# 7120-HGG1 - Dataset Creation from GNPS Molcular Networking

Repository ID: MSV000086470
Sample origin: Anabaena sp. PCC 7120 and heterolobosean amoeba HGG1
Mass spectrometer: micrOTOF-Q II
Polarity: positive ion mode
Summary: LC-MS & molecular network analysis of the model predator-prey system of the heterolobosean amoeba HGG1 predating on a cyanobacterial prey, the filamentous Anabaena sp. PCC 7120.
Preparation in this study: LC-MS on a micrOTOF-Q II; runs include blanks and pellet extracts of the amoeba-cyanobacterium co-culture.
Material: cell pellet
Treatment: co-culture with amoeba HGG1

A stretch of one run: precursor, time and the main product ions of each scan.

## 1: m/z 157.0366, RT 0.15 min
No.	M/Z	abundance
1	79.0231	100
2	116.0070	11
3	125.0135	10
4	81.0207	5
5	104.0147	4
6	95.0113	4
7	146.0054	3
8	80.0253	3
9	107.9947	2

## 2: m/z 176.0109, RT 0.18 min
No.	M/Z	abundance
1	116.0091	100
2	125.0133	87
3	101.0043	32
4	146.0092	30
5	95.0101	26
6	104.0158	19
7	126.0103	11
8	97.9971	10
9	147.0063	5
10	117.0022	5
11	86.0071	5
12	118.0006	4
13	107.0033	4
14	137.0144	4
15	139.0178	3
16	96.0123	3
17	120.0033	3
18	119.0030	2
19	107.9943	2
20	158.0265	2
21	77.0093	2
22	109.0020	2

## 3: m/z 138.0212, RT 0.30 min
No.	M/Z	abundance
1	108.0188	100
2	116.0091	97
3	138.0227	82
4	125.0142	81
5	95.0113	81
6	109.0171	69
7	100.0009	67
8	110.0118	55
9	104.0168	42
10	101.0066	32
11	102.0018	27
12	99.0134	18
13	131.0076	18
14	126.0125	17
15	92.0017	16
16	86.0061	13
17	91.0626	10
18	103.0021	10
19	107.0037	10
20	129.0397	10
21	58.9885	10
22	97.9993	10

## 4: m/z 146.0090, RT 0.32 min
No.	M/Z	abundance
1	125.0128	100
2	116.0079	70
3	123.9948	60
4	95.0108	35
5	104.0157	29
6	86.0059	22
7	116.9102	17
8	146.0123	17
9	134.9266	15
10	117.0153	14
11	105.0146	12
12	117.9781	11
13	138.0169	11
14	130.0558	10
15	132.9979	10
16	114.9909	10
17	126.0101	9
18	108.0200	9
19	127.0093	9
20	79.0252	8
21	99.1103	8
22	99.9980	6

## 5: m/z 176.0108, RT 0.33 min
No.	M/Z	abundance
1	116.0086	100
2	125.0144	81
3	146.0092	23
4	95.0106	18
5	101.0046	15
6	107.0027	12
7	117.0062	8
8	118.0029	8
9	126.0117	7
10	104.0165	7
11	86.0068	6
12	147.0071	4
13	97.9975	4
14	129.0095	3
15	137.0087	3
16	108.9989	3
17	120.0050	2

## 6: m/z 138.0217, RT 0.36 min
No.	M/Z	abundance
1	108.0197	100
2	138.0217	71
3	100.0007	55
4	116.0079	54
5	109.0118	48
6	125.0152	41
7	95.0104	38
8	110.0112	37
9	117.0194	24
10	101.9989	21
11	131.0088	14
12	107.0013	12
13	136.0703	12
14	99.0098	11
15	101.0042	11
16	86.0032	10
17	104.0148	8
18	120.0032	8
19	112.0110	7
20	92.9988	7
21	129.0186	7
22	91.0074	6

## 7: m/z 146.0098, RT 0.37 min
No.	M/Z	abundance
1	125.0114	100
2	123.9938	98
3	116.0079	63
4	134.9228	28
5	126.0116	23
6	95.0124	23
7	133.0023	17
8	118.0074	14
9	86.0065	14
10	104.0184	14
11	108.0157	13
12	116.9112	12
13	146.0088	12
14	107.0018	11
15	130.0562	8
16	90.9483	7
17	76.9980	7
18	97.0079	7
19	122.9964	5
20	128.0165	5
21	137.0340	5
22	117.9174	5

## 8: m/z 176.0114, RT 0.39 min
No.	M/Z	abundance
1	116.0074	100
2	125.0140	85
3	146.0085	22
4	95.0104	20
5	101.0046	15
6	107.0025	11
7	104.0164	11
8	126.0122	8
9	117.0040	8
10	118.0033	6
11	86.0059	5
12	147.0084	5
13	137.0070	4
14	97.9969	3
15	127.0112	3
16	120.0018	2

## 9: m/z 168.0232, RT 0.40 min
No.	M/Z	abundance
1	108.0195	100
2	138.0209	64
3	109.0163	25
4	139.0188	18
5	117.0243	13
6	100.0034	9
7	99.0135	8
8	101.0060	8
9	131.0093	6
10	110.0131	6
11	129.0173	5
12	118.0224	4
13	102.0011	3
14	90.0073	3

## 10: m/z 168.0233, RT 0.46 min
No.	M/Z	abundance
1	108.0200	100
2	138.0218	54
3	109.0170	24
4	139.0202	16
5	117.0255	13
6	100.0030	10
7	101.0062	8
8	131.0103	8
9	99.0136	7
10	110.0137	6
11	129.0167	4
12	102.0012	3
13	90.0086	3
14	118.0226	2

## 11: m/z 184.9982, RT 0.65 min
No.	M/Z	abundance
1	123.9940	100
2	144.9903	53
3	134.9232	23
4	153.9951	21
5	114.9900	15
6	124.9927	14
7	132.9980	14
8	168.9625	12
9	152.9322	11
10	105.9845	9
11	154.9948	9
12	116.9114	8
13	150.9502	7
14	145.9898	6
15	167.9578	6
16	115.9827	6
17	122.9993	5
18	149.9461	5
19	155.9555	4
20	169.9522	3
21	125.9898	3
22	143.9930	3

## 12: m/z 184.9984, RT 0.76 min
No.	M/Z	abundance
1	123.9937	100
2	144.9912	43
3	134.9214	20
4	153.9945	18
5	114.9884	11
6	133.0004	11
7	116.9111	11
8	152.9333	10
9	124.9942	9
10	105.9819	7
11	168.9614	6
12	154.9953	6
13	167.9573	6
14	145.9903	5
15	146.9854	5
16	150.9513	5
17	115.9849	4
18	125.9908	4
19	133.9991	3
20	116.9832	3
21	149.9446	3
22	122.9952	3

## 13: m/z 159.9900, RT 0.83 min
No.	M/Z	abundance
1	79.0226	100
2	81.0191	100
3	80.0254	32
4	116.0058	3
5	82.0200	3
6	65.9992	3
7	127.0139	2
8	126.0146	2

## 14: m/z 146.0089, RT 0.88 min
No.	M/Z	abundance
1	123.9941	100
2	116.0092	86
3	125.0141	69
4	95.0108	34
5	134.9201	26
6	118.9996	16
7	116.9114	15
8	121.9734	13
9	105.9813	13
10	118.0051	12
11	114.9907	10
12	104.0175	10
13	130.0075	8
14	116.9829	7
15	125.0990	7
16	109.9896	6
17	120.0101	6
18	90.9515	6
19	104.9623	6
20	133.0119	6
21	131.9993	6
22	146.0115	6

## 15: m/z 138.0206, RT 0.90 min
No.	M/Z	abundance
1	125.0134	100
2	108.0201	80
3	116.0071	77
4	95.0093	49
5	118.0173	44
6	104.0169	36
7	109.0113	34
8	138.0175	31
9	97.9961	27
10	100.0034	21
11	131.0052	20
12	86.0067	20
13	101.0023	16
14	127.0097	12
15	110.0114	11
16	117.0219	10
17	69.9889	10
18	93.0805	9
19	107.0044	9
20	87.0024	9
21	102.0012	7
22	120.0080	7

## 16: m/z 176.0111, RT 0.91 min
No.	M/Z	abundance
1	116.0079	100
2	125.0136	80
3	146.0089	26
4	101.0052	17
5	95.0100	16
6	107.0027	13
7	104.0171	9
8	117.0042	6
9	126.0124	6
10	86.0057	6
11	118.0038	5
12	137.0096	4
13	147.0058	4
14	134.0174	2
15	97.9989	2
16	119.0009	2

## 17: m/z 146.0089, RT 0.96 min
No.	M/Z	abundance
1	123.9930	100
2	125.0096	86
3	116.0100	53
4	95.0103	48
5	134.9228	31
6	107.0031	17
7	116.9110	14
8	104.0152	10
9	102.9297	9
10	117.0062	8
11	134.0136	8
12	87.0024	8
13	105.9770	8
14	86.0014	7
15	114.9908	7
16	137.0138	7
17	117.9954	7
18	129.0064	6
19	110.0177	6
20	120.0065	6
21	91.0499	6
22	136.9220	6

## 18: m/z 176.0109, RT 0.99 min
No.	M/Z	abundance
1	125.0140	100
2	116.0086	98
3	146.0100	35
4	101.0043	23
5	95.0103	23
6	104.0177	13
7	107.0018	12
8	126.0131	11
9	147.0062	9
10	117.0042	9
11	118.0010	8
12	137.0074	5
13	97.9979	4
14	86.0063	3
15	127.0101	3
16	129.0102	3
17	155.0171	2
18	107.9972	2
19	120.0059	2
20	109.0002	2

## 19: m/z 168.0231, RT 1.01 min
No.	M/Z	abundance
1	108.0195	100
2	138.0214	50
3	109.0168	30
4	139.0203	19
5	117.0263	19
6	101.0056	12
7	100.0031	10
8	110.0131	8
9	99.0147	7
10	131.0089	7
11	118.0228	3
12	140.0221	3
13	90.0079	3

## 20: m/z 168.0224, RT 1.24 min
No.	M/Z	abundance
1	108.0190	100
2	138.0207	55
3	109.0157	24
4	139.0193	22
5	117.0251	14
6	101.0065	10
7	131.0094	9
8	100.0016	8
9	110.0124	7
10	129.0170	6
11	99.0125	5
12	101.9996	5
13	118.0221	4
14	90.0074	3
15	132.0117	2
16	130.0168	2

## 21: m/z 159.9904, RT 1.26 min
No.	M/Z	abundance
1	79.0230	100
2	81.0188	84
3	80.0241	27
4	65.9935	4
5	82.0236	3
6	95.0093	2
7	104.0155	2

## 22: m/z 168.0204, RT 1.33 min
No.	M/Z	abundance
1	108.0191	100
2	138.0206	51
3	109.0157	25
4	139.0186	18
5	117.0245	13
6	131.0097	7
7	100.0038	6
8	101.0054	6
9	110.0129	6
10	129.0167	5
11	99.0143	4
12	102.0025	3
13	130.0159	2
14	102.9767	2
15	123.9925	2

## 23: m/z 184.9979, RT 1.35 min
No.	M/Z	abundance
1	123.9940	100
2	144.9919	28
3	134.9218	19
4	124.9930	17
5	153.9936	16
6	152.9328	11
7	168.9617	11
8	114.9890	11
9	154.9956	9
10	132.9992	8
11	150.9527	7
12	167.9563	7
13	116.9098	6
14	105.9826	6
15	146.9865	5
16	116.9818	4
17	133.9986	4
18	127.9903	4
19	115.9839	4
20	145.9883	3
21	78.0142	3
22	149.9440	3

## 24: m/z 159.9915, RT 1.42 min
No.	M/Z	abundance
1	79.0229	100
2	81.0189	90
3	80.0249	25
4	87.0028	3
5	117.0059	3
6	116.0114	2
7	63.9995	2

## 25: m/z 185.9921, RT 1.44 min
No.	M/Z	abundance
1	123.9940	100
2	144.9913	38
3	124.9928	33
4	114.9889	22
5	134.9224	19
6	154.9970	14
7	145.9897	14
8	127.9914	14
9	168.9620	12
10	153.9928	12
11	157.9926	11
12	152.9305	10
13	116.9107	9
14	134.0018	8
15	158.9528	8
16	132.9995	8
17	118.9837	7
18	105.9850	6
19	141.9442	6
20	155.9931	6
21	167.9514	6
22	115.9852	4

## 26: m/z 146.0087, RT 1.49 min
No.	M/Z	abundance
1	123.9943	100
2	116.0084	46
3	125.0140	45
4	95.0096	28
5	134.9179	23
6	117.0059	10
7	116.9120	10
8	126.0117	9
9	117.9727	9
10	104.0114	9
11	98.0028	6
12	121.9655	6
13	122.9898	6
14	108.9619	6
15	134.0216	5
16	146.0118	5
17	109.0176	5
18	127.9881	5
19	107.0088	5
20	114.9984	4

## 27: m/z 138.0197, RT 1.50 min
No.	M/Z	abundance
1	125.0142	100
2	116.0088	62
3	95.0105	50
4	108.0180	26
5	118.0120	17
6	110.0116	15
7	109.0159	15
8	101.9994	15
9	90.0071	14
10	117.0240	14
11	101.0040	13
12	104.0158	12
13	138.0213	12
14	90.9956	8
15	99.0214	8
16	106.9971	8
17	113.0137	8
18	100.0007	8
19	121.0399	7
20	131.0276	7
21	69.9907	7
22	76.9983	7

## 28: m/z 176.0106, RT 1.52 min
No.	M/Z	abundance
1	116.0085	100
2	125.0141	86
3	146.0092	22
4	101.0053	22
5	95.0112	16
6	104.0167	13
7	126.0117	8
8	107.0027	8
9	117.0075	7
10	118.0017	7
11	86.0043	5
12	147.0044	5
13	97.9967	4
14	137.0106	3
15	129.0114	3
16	155.0143	2

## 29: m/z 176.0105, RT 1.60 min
No.	M/Z	abundance
1	116.0078	100
2	125.0141	77
3	146.0092	23
4	95.0107	21
5	101.0040	20
6	117.0042	11
7	107.0035	8
8	126.0120	8
9	104.0168	8
10	86.0054	7
11	147.0077	6
12	118.0035	6
13	129.0092	5
14	97.9967	3
15	109.9927	3
16	108.9948	2

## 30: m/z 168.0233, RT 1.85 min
No.	M/Z	abundance
1	108.0191	100
2	138.0212	49
3	117.0248	21
4	139.0191	20
5	109.0167	19
6	101.0073	10
7	131.0116	8
8	99.0157	7
9	100.0021	7
10	110.0142	6
11	118.0226	3
12	90.0091	3
13	129.0305	2
14	123.9971	2

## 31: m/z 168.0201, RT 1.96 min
No.	M/Z	abundance
1	108.0202	100
2	138.0225	44
3	109.0174	25
4	139.0205	20
5	117.0263	18
6	100.0022	15
7	99.0125	7
8	101.0066	6
9	110.0145	5
10	131.0100	5
11	90.0084	5
12	124.0871	5
13	112.0143	3
14	118.0242	3
15	140.0166	3
16	121.0253	2
17	103.0011	2
18	111.0078	2

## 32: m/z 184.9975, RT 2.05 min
No.	M/Z	abundance
1	123.9933	100
2	144.9897	39
3	134.9218	27
4	114.9890	20
5	132.9976	14
6	124.9928	14
7	153.9940	13
8	154.9944	11
9	168.9623	9
10	115.9846	9
11	152.9342	9
12	145.9886	7
13	105.9846	6
14	116.9095	6
15	149.9484	5
16	167.9537	4
17	122.9960	4
18	153.9406	4
19	146.9823	4
20	116.9800	4
21	155.9917	3
22	170.9441	3

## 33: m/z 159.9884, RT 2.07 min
No.	M/Z	abundance
1	79.0230	100
2	81.0189	96
3	80.0247	34
4	82.0239	5
5	125.0125	4
6	117.0056	3
7	65.9962	2
8	83.0181	2

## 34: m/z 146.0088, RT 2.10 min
No.	M/Z	abundance
1	116.0066	100
2	123.9928	71
3	125.0115	70
4	95.0093	50
5	116.9103	39
6	107.0016	27
7	134.9220	19
8	114.9888	16
9	126.0122	14
10	120.0102	12
11	119.9334	11
12	104.0151	11
13	116.9995	9
14	90.9467	9
15	108.0162	9
16	86.0065	8
17	120.9899	8
18	129.0066	8
19	132.9974	8
20	134.0199	8
21	106.0165	7
22	97.9906	7

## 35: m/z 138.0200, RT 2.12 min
No.	M/Z	abundance
1	125.0139	100
2	116.0064	48
3	95.0085	39
4	108.0181	31
5	104.0160	20
6	127.0079	14
7	86.0038	13
8	118.0185	11
9	77.0002	10
10	109.0158	9
11	102.0035	9
12	106.0034	9
13	129.0181	7
14	90.0008	7
15	115.0076	7
16	79.0305	7
17	131.0053	7
18	100.0093	6
19	107.0058	6
20	123.9776	5
21	117.0122	5

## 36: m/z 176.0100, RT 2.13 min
No.	M/Z	abundance
1	116.0082	100
2	125.0134	91
3	146.0085	31
4	101.0036	23
5	95.0107	20
6	126.0113	13
7	117.0051	12
8	107.0035	10
9	104.0156	8
10	86.0071	8
11	118.0009	6
12	147.0066	5
13	108.9952	5
14	97.9948	4
15	76.9984	2
16	129.0092	2
17	137.0045	2
18	107.9899	2
19	148.0066	2
20	134.0174	2

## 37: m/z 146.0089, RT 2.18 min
No.	M/Z	abundance
1	116.0089	100
2	123.9915	90
3	125.0130	75
4	95.0093	59
5	134.9226	31
6	146.0117	20
7	116.9135	10
8	118.0075	9
9	98.9894	9
10	104.0212	7
11	114.9871	7
12	134.0161	7
13	107.0041	7
14	126.1697	6
15	87.0085	6
16	126.9853	6
17	108.9958	6
18	137.0077	6

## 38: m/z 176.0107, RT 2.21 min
No.	M/Z	abundance
1	116.0078	100
2	125.0138	88
3	146.0083	26
4	101.0044	24
5	95.0100	22
6	107.0030	11
7	117.0052	10
8	104.0166	10
9	126.0118	9
10	118.0028	8
11	86.0062	8
12	147.0078	7
13	129.0087	5
14	97.9968	5
15	137.0091	5
16	155.0147	3
17	76.9983	3
18	127.0074	3
19	108.9974	2
20	107.9973	2

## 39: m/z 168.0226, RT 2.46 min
No.	M/Z	abundance
1	108.0196	100
2	138.0222	61
3	109.0173	32
4	139.0201	18
5	117.0272	15
6	110.0133	11
7	100.0044	9
8	101.0072	8
9	131.0101	7
10	99.0155	6
11	90.0065	6
12	118.0223	5
13	102.0016	4
14	124.0863	3
15	92.9955	3
16	140.0170	3
17	112.0127	3
18	120.9840	2

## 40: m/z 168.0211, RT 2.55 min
No.	M/Z	abundance
1	108.0191	100
2	138.0210	51
3	109.0165	35
4	117.0249	19
5	139.0174	18
6	100.0036	16
7	101.0072	11
8	110.0122	11
9	131.0092	6
10	99.0127	6
11	101.9995	5
12	124.0876	4
13	129.0149	4
14	90.0070	3
15	142.0200	2
16	166.1008	2

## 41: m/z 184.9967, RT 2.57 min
No.	M/Z	abundance
1	123.9941	100
2	144.9910	43
3	134.9233	24
4	153.9934	18
5	114.9886	16
6	152.9333	11
7	124.9918	10
8	167.9574	7
9	168.9638	7
10	149.9455	5
11	115.9865	4
12	105.9832	4
13	145.9862	4
14	122.9970	4
15	116.9822	4
16	134.0014	4
17	116.9090	4
18	154.9944	3
19	146.9902	3
20	150.9524	3
21	134.9970	3
22	169.9565	3

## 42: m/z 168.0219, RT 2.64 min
No.	M/Z	abundance
1	108.0189	100
2	138.0198	56
3	109.0158	37
4	139.0167	17
5	117.0244	15
6	101.0058	14
7	100.0028	11
8	110.0108	10
9	131.0085	8
10	129.0176	5
11	99.0126	5
12	112.0124	4
13	101.9990	3
14	124.0877	3
15	90.0128	2
16	118.0257	2

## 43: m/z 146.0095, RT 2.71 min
No.	M/Z	abundance
1	116.0091	100
2	123.9950	49
3	125.0163	41
4	134.9225	24
5	95.0120	23
6	126.0103	17
7	127.0087	14
8	146.0073	10
9	121.9720	10
10	116.9177	9
11	85.9946	8
12	105.9836	8
13	134.0137	8
14	104.0206	7
15	114.9897	7
16	107.9946	7
17	107.0032	6
18	132.9238	6
19	116.9895	5

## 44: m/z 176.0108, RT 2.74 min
No.	M/Z	abundance
1	116.0081	100
2	125.0134	89
3	146.0087	33
4	95.0103	18
5	101.0046	18
6	104.0164	13
7	126.0117	12
8	107.0024	11
9	86.0055	9
10	118.0019	9
11	117.0045	8
12	147.0074	6
13	97.9965	6
14	108.9960	5
15	137.0085	4
16	148.0031	3
17	129.0118	3
18	134.0182	2
19	127.0126	2

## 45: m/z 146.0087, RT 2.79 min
No.	M/Z	abundance
1	125.0140	100
2	123.9952	94
3	116.0090	87
4	95.0093	39
5	134.9263	25
6	116.9097	23
7	132.9962	18
8	118.9700	17
9	114.9902	17
10	96.0060	17
11	108.9973	17
12	146.0117	16
13	117.9978	14
14	121.9746	13
15	97.9924	12
16	104.0143	12
17	126.0122	11
18	72.9351	9
19	76.9980	9
20	86.0065	9
21	105.9902	9
22	78.0138	7

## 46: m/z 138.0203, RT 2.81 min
No.	M/Z	abundance
1	116.0089	100
2	125.0139	64
3	108.0188	41
4	95.0103	33
5	126.0113	27
6	109.0173	22
7	117.0209	22
8	129.0108	16
9	131.0126	15
10	104.0148	14
11	99.9999	13
12	106.0099	10
13	110.0089	10
14	86.0065	10
15	87.0025	10
16	88.0043	10
17	112.0092	10
18	76.9980	9
19	79.0269	9

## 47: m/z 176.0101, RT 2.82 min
No.	M/Z	abundance
1	116.0078	100
2	125.0133	93
3	146.0089	29
4	101.0043	23
5	95.0103	18
6	107.0028	16
7	117.0038	12
8	118.0016	9
9	104.0173	8
10	147.0078	8
11	126.0111	8
12	86.0063	6
13	97.9955	4
14	129.0090	4
15	155.0139	3
16	108.9973	3
17	127.0090	3
18	148.0057	2
19	134.0166	2

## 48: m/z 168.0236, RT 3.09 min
No.	M/Z	abundance
1	108.0196	100
2	138.0209	49
3	109.0174	24
4	139.0190	22
5	117.0248	13
6	131.0085	9
7	100.0024	8
8	110.0131	7
9	101.0053	7
10	118.0213	6
11	99.0137	3
12	102.0018	3
13	129.0240	3
14	90.0096	2

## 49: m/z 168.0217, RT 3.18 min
No.	M/Z	abundance
1	108.0192	100
2	138.0203	44
3	109.0162	27
4	139.0182	20
5	117.0247	16
6	100.0018	11
7	131.0078	10
8	99.0152	8
9	101.0070	7
10	110.0101	5
11	124.0883	3
12	118.0203	3
13	119.0203	2
14	150.0291	2

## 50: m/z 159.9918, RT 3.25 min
No.	M/Z	abundance
1	79.0227	100
2	81.0186	94
3	80.0247	32
4	82.0229	6
5	65.9972	2

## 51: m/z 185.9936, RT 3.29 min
No.	M/Z	abundance
1	123.9938	100
2	144.9883	47
3	124.9928	40
4	153.9891	27
5	134.9202	20
6	154.9950	19
7	114.9893	18
8	149.9453	17
9	127.9937	16
10	152.9298	13
11	116.9838	10
12	150.9483	10
13	158.9488	9
14	176.9613	9
15	115.9782	9
16	107.9750	7
17	167.9555	7
18	145.9881	7
19	168.9635	7
20	155.9827	7
21	109.9780	7
22	133.9964	5

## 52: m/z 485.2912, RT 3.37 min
No.	M/Z	abundance
1	412.2824	100
2	466.3183	86
3	337.2546	86
4	467.3173	40
5	430.2900	39
6	413.2868	32
7	448.3030	31
8	338.2599	30
9	431.2999	24
10	319.2422	22
11	320.2427	21
12	354.2739	20
13	485.2914	17
14	227.1690	15
15	414.2888	13
16	449.3165	13
17	408.3174	12
18	199.1560	9
19	209.1314	9
20	225.1645	9
21	263.1827	9
22	184.0958	9

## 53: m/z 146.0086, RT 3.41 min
No.	M/Z	abundance
1	123.9935	100
2	116.0067	78
3	125.0135	71
4	95.0099	42
5	134.9220	29
6	104.0162	26
7	121.9667	20
8	126.0055	15
9	114.9946	15
10	70.9577	14
11	129.0142	10
12	107.0696	9
13	116.9123	8
14	120.9622	8
15	132.9905	8
16	118.0009	8
17	138.9966	8
18	107.0037	7
19	105.9840	6

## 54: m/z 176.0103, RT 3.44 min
No.	M/Z	abundance
1	116.0085	100
2	125.0140	97
3	101.0039	27
4	146.0100	24
5	95.0102	19
6	107.0032	14
7	104.0164	13
8	118.0016	9
9	147.0079	8
10	86.0064	8
11	126.0136	8
12	117.0077	8
13	137.0105	4
14	129.0092	3
15	127.0116	3
16	107.9962	3
17	97.9996	3
18	148.0101	2
19	108.9961	2

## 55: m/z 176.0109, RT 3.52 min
No.	M/Z	abundance
1	116.0078	100
2	125.0138	94
3	101.0045	30
4	146.0094	28
5	95.0114	20
6	107.0022	15
7	104.0169	14
8	118.0018	13
9	117.0050	9
10	126.0105	9
11	97.9969	5
12	137.0115	5
13	147.0066	4
14	96.0079	4
15	129.0106	3
16	120.0038	3
17	108.9956	3
18	86.0045	3
19	77.0010	3
20	105.0142	2
21	102.9532	2

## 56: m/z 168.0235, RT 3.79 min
No.	M/Z	abundance
1	108.0190	100
2	138.0213	79
3	109.0161	37
4	139.0194	25
5	117.0243	18
6	100.0034	16
7	101.0067	14
8	131.0118	12
9	110.0130	9
10	124.0883	5
11	118.0246	5
12	102.0012	5
13	129.0359	5
14	99.0145	5
15	90.0079	4
16	130.0188	3
17	122.0278	3
18	132.0103	3
19	90.9988	2
20	122.9967	2

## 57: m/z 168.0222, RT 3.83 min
No.	M/Z	abundance
1	108.0196	100
2	138.0206	60
3	139.0195	26
4	109.0164	25
5	117.0250	17
6	101.0071	10
7	100.0058	9
8	131.0086	8
9	110.0137	7
10	129.0173	7
11	90.0082	4
12	124.0904	4
13	99.0146	3
14	112.0109	3
15	118.0180	3
16	130.0138	3
17	102.0027	2
18	111.0040	2
19	121.0225	2
20	140.0148	2

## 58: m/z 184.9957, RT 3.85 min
No.	M/Z	abundance
1	123.9945	100
2	144.9922	27
3	134.9224	21
4	153.9948	20
5	168.9637	15
6	152.9341	15
7	124.9930	11
8	167.9546	10
9	132.9990	9
10	114.9912	8
11	154.9943	8
12	134.0023	8
13	115.9837	8
14	116.9844	7
15	150.9538	5
16	145.9888	5
17	105.9856	5
18	116.9144	5
19	122.9950	3
20	147.9811	3
21	149.9514	3
22	157.9949	2

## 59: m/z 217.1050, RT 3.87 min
No.	M/Z	abundance
1	116.0089	100
2	125.0146	83
3	146.0097	72
4	147.0080	20
5	126.0143	15
6	117.0067	14
7	107.0028	12
8	137.0065	9
9	148.0056	8
10	127.0111	5
11	118.0049	5
12	155.0141	5
13	97.9993	4
14	176.0118	3
15	95.0105	3
16	108.0019	2
17	108.9996	2

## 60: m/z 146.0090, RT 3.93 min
No.	M/Z	abundance
1	125.0130	100
2	116.0077	56
3	123.9920	54
4	134.9215	21
5	104.0177	17
6	121.9595	15
7	116.9081	14
8	136.9372	14
9	95.0143	13
10	134.0103	10
11	117.0125	10
12	113.9982	9
13	114.9833	9
14	117.9789	8
15	96.0124	8
16	97.0081	8
17	125.9969	8
18	137.9311	5

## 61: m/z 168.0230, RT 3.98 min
No.	M/Z	abundance
1	108.0191	100
2	138.0214	62
3	109.0164	27
4	139.0200	18
5	117.0247	11
6	100.0031	9
7	131.0105	6
8	99.0151	5
9	101.0067	5
10	129.0172	4
11	110.0145	4
12	124.0893	4
13	90.0086	3
14	101.9978	3
15	111.0081	3
16	132.0057	3
17	118.0188	2

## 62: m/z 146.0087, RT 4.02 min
No.	M/Z	abundance
1	116.0063	100
2	125.0125	64
3	123.9933	53
4	86.0073	36
5	95.0109	33
6	134.9245	22
7	114.9872	19
8	126.0123	16
9	104.0158	15
10	116.9972	10
11	116.9091	10
12	120.9970	10
13	117.9764	10
14	107.0089	9
15	132.9313	9
16	127.0033	9
17	121.9693	8
18	146.0118	7
19	112.0195	7

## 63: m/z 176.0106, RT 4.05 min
No.	M/Z	abundance
1	116.0081	100
2	125.0145	85
3	146.0094	30
4	101.0047	29
5	95.0110	19
6	107.0023	16
7	126.0126	10
8	104.0187	9
9	118.0029	9
10	86.0056	8
11	117.0044	6
12	147.0070	6
13	97.9967	5
14	137.0270	4
15	108.9966	4
16	155.0134	3
17	76.9995	3
18	127.0124	3
19	120.0053	3
